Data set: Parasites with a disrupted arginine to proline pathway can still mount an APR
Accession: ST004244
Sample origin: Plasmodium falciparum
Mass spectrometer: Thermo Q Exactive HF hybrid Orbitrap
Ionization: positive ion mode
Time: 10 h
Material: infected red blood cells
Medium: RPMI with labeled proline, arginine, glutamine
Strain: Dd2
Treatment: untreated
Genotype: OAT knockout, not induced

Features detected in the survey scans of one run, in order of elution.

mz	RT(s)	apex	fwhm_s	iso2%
145.170	82	4.2e5	1	-
103.131	83	6.3e5	6	-
265.003	83	2.4e6	3	-
158.027	84	8.7e5	3	-
100.076	84	3.0e6	2	-
145.170	84	4.1e5	2	-
196.170	84	2.9e6	4	-
100.112	85	6.4e5	2	-
153.077	85	6.3e5	8	-
158.027	86	8.1e5	1	-
153.077	86	6.0e5	1	-
100.076	87	3.0e6	3	-
100.076	88	2.9e6	3	-
199.189	89	5.1e5	2	-
103.131	89	4.7e5	3	-
195.088	89	2.2e6	29	-
186.222	89	1.1e6	11	-
158.027	90	7.7e5	1	-
153.077	91	6.7e5	14	-
125.090	91	1.6e6	1	-
100.076	91	2.9e6	2	-
74.096	92	3.5e6	2	-
196.170	92	3.1e6	5	-
100.112	92	4.3e5	9	-
100.076	92	3.0e6	1	-
158.027	93	8.8e5	3	-
100.076	93	2.8e6	1	-
74.096	93	2.8e6	1	-
196.170	93	3.1e6	3	-
74.096	94	2.9e6	2	-
100.076	94	2.9e6	3	-
74.096	95	2.1e6	2	-
125.090	95	1.6e6	2	-
118.065	95	4.3e5	9	-
158.027	95	8.7e5	4	-
128.143	96	7.0e5	1	-
171.186	96	5.2e5	6	-
102.128	96	3.8e6	4	-
201.233	97	1.6e6	2	-
128.144	97	6.6e5	9	-
198.185	97	3.4e6	2	-
196.170	97	2.7e6	2	-
100.076	97	2.4e6	4	-
195.088	97	1.3e6	1	-
186.222	98	9.3e5	6	-
196.170	99	2.6e6	1	-
195.088	99	1.3e6	3	-
198.185	99	3.2e6	1	-
610.183	100	1.0e6	4	31
684.202	100	6.5e5	3	38
636.556	101	3.2e6	4	-
638.572	101	3.2e6	3	-
660.556	101	2.0e6	4	-
367.335	101	1.2e6	14	-
610.540	101	1.0e6	4	-
635.543	101	9.8e5	4	-
686.571	101	9.6e5	4	-
662.572	101	9.5e5	4	-
640.588	101	9.2e5	3	-
663.453	101	8.6e5	3	11
684.555	101	5.6e5	4	45
341.304	101	5.5e5	6	-
613.559	101	5.3e5	3	-
688.587	101	5.2e5	4	14
658.540	101	1.1e6	4	-
632.524	101	7.5e5	4	-
536.165	101	6.2e5	4	24
339.289	101	2.5e6	5	2
634.540	101	2.2e6	4	-
612.556	101	1.4e6	3	-
313.273	101	1.0e6	6	-
337.273	101	5.3e5	5	-
159.065	102	1.0e6	1	-
74.096	102	1.0e6	1	-
72.702	103	8.7e5	5	-
74.096	103	9.8e5	1	-
195.088	103	9.2e5	2	-
409.183	103	5.8e5	4	21
447.346	103	5.5e5	5	-
70.810	103	5.0e5	5	-
149.023	104	2.3e6	1	-
186.222	104	9.1e5	2	-
72.703	104	7.9e5	4	-
371.315	104	4.9e5	5	-
441.321	104	1.1e6	5	-
159.065	104	3.4e6	5	-
196.170	104	2.4e6	2	-
381.299	104	1.7e6	5	-
392.287	104	1.5e6	4	-
501.342	104	1.2e6	5	-
198.185	105	3.2e6	2	-
74.096	105	1.1e6	2	-
195.088	105	1.1e6	3	-
382.303	105	4.2e5	5	-
420.331	105	3.7e6	4	3
149.023	105	2.6e6	2	-
383.330	105	2.3e6	9	-
171.138	105	9.2e5	3	-
523.324	105	8.7e5	4	-
474.342	105	5.0e5	5	-
363.253	105	4.6e5	4	-
403.232	105	4.6e5	4	-
125.090	106	1.5e6	18	-
526.411	106	4.9e5	6	-
196.170	106	2.5e6	2	-
528.426	106	1.5e6	6	-
530.442	106	6.3e5	6	-
149.023	107	2.0e6	1	-
172.115	107	1.5e6	7	5
502.410	107	1.0e6	6	-
425.305	107	6.6e5	4	-
431.351	107	6.3e5	4	-
279.159	107	4.9e5	7	-
329.153	107	4.8e5	4	-
251.047	107	4.2e5	5	-
360.180	107	1.2e6	4	-
388.211	107	9.4e5	2	-
105.034	107	8.2e5	4	-
74.096	108	1.2e6	5	-
531.408	109	1.9e6	3	5
512.301	109	1.4e6	3	8
546.285	109	8.6e5	3	9
229.143	109	6.0e5	7	-
683.607	109	5.0e5	3	-
478.316	109	4.7e5	3	-
149.060	109	4.8e5	3	-
657.592	109	2.0e6	4	11
447.383	109	1.6e6	4	5
636.556	110	9.6e5	4	-
730.681	110	7.8e5	4	19
448.305	110	5.6e5	5	-
707.605	110	4.3e5	3	-
339.289	110	2.3e6	3	-
638.571	110	1.5e6	3	-
612.555	110	1.2e6	3	9
313.273	110	1.1e6	3	-
610.540	110	6.5e5	3	-
640.588	110	5.6e5	4	-
250.988	111	1.9e6	4	-
223.988	111	1.3e6	5	-
393.286	112	8.2e5	5	-
270.279	112	4.8e5	5	-
277.128	112	2.7e6	5	-
522.238	112	8.9e5	4	-
203.092	112	9.4e5	4	-
449.149	113	1.7e6	4	4
157.050	113	8.0e5	4	-
630.618	114	2.6e6	3	8
746.676	114	1.3e6	3	14
77.957	114	1.0e6	2	-
723.600	114	7.2e5	3	12
149.096	114	5.2e5	10	-
78.068	114	5.1e5	3	-
329.149	114	4.9e5	4	-
699.603	114	4.4e5	5	-
646.613	114	3.6e6	3	-
628.602	114	1.3e6	3	-
211.109	114	8.6e5	3	-
622.613	114	6.0e5	3	-
650.644	114	5.5e5	3	17
670.611	114	4.2e5	3	-
98.984	115	1.6e6	4	-
77.956	115	1.1e6	4	-
174.149	115	5.3e5	3	-
156.138	115	7.2e5	4	-
620.597	115	6.3e5	3	-
210.112	116	5.6e5	3	-
274.084	116	5.6e5	3	-
119.086	116	4.5e5	5	-
198.185	116	3.5e6	10	-
401.341	116	1.2e6	3	-
641.260	116	8.6e5	5	-
566.550	116	7.4e5	3	-
182.154	116	4.7e5	3	-
257.057	116	4.4e5	3	-
417.336	116	4.4e5	7	-
195.088	117	1.4e6	8	-
123.081	117	7.8e5	7	-
568.566	117	6.3e5	4	-
178.086	117	6.1e5	3	-
100.076	117	2.7e6	14	-
135.080	117	1.8e6	1	-
269.128	117	1.3e6	8	-
120.089	117	7.5e5	1	-
133.065	117	4.2e5	3	-
538.519	118	3.5e6	3	5
520.509	118	1.9e6	3	8
375.154	118	4.4e5	4	-
107.086	118	1.1e6	1	-
540.536	118	5.2e5	3	-
536.504	118	5.1e5	3	-
239.128	118	5.7e5	6	-
186.222	119	1.3e6	6	-
91.054	119	1.2e6	2	-
637.623	119	9.1e5	2	12
488.300	119	8.7e5	3	-
105.070	119	4.2e5	4	-
103.801	119	1.1e6	3	-
108.058	119	6.6e5	3	-
397.200	119	1.8e6	3	-
